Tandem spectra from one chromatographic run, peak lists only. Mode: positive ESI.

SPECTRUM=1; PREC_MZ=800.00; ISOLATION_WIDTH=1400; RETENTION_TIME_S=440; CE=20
MZ, Relative %
119.117, 100
231.059, 27
231.076, 32

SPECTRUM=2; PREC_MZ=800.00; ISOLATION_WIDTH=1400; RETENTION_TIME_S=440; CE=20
MZ, Relative %
119.117, 100
231.067, 38

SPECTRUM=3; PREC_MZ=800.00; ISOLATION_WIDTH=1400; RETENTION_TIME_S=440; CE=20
MZ, Relative %
119.120, 100

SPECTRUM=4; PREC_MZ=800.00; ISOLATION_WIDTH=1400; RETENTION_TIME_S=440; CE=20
MZ, Relative %
119.113, 100
119.119, 75

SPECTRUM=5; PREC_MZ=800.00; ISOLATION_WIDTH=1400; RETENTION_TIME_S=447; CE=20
MZ, Relative %
163.085, 61
163.093, 100

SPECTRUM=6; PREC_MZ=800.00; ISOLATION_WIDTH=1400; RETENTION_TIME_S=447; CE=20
MZ, Relative %
197.098, 95
284.123, 100

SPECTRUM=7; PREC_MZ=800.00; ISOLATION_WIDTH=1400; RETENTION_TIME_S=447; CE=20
MZ, Relative %
163.087, 100

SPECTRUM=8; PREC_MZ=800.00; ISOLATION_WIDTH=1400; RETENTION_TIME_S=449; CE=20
MZ, Relative %
119.116, 100

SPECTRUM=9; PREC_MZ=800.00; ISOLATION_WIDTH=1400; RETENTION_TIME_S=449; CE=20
MZ, Relative %
119.116, 100

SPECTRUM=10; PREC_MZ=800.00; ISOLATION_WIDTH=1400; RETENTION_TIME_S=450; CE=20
MZ, Relative %
119.119, 100

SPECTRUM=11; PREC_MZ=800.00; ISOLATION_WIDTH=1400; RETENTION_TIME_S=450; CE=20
MZ, Relative %
119.118, 100

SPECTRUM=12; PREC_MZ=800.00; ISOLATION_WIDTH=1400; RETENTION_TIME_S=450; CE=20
MZ, Relative %
119.117, 100
249.077, 32
249.089, 35

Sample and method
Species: Centella asiatica
Instrument: Waters Synapt-XS
Preparation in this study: Callus homogenised in methanol (1:2 w/v), sonicated, centrifuged, concentrated. HSS T3 C18 column, water/acetonitrile with formic acid gradient, Synapt XS qTOF, positive ESI, m/z 100-1500.
Study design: Callus of Centella asiatica was grown under white fluorescent light, giving white callus, or under white LED light, giving purple callus. Methanolic extracts of the two callus lines were profiled by untargeted UHPLC-HDMS to find newly synthesised anthocyanins and co-pigments.
Callus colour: purple
Extract: methanol
Treatment: white LED light
Material: callus
Method: HSS T3 C18 reversed phase, positive ESI, Synapt XS
Study: Reprogramming the metabolome of Centella asiatica (L.) Urban callus: Profiling of newly synthesized cryptic anthocyanins triggered by LED light exposure
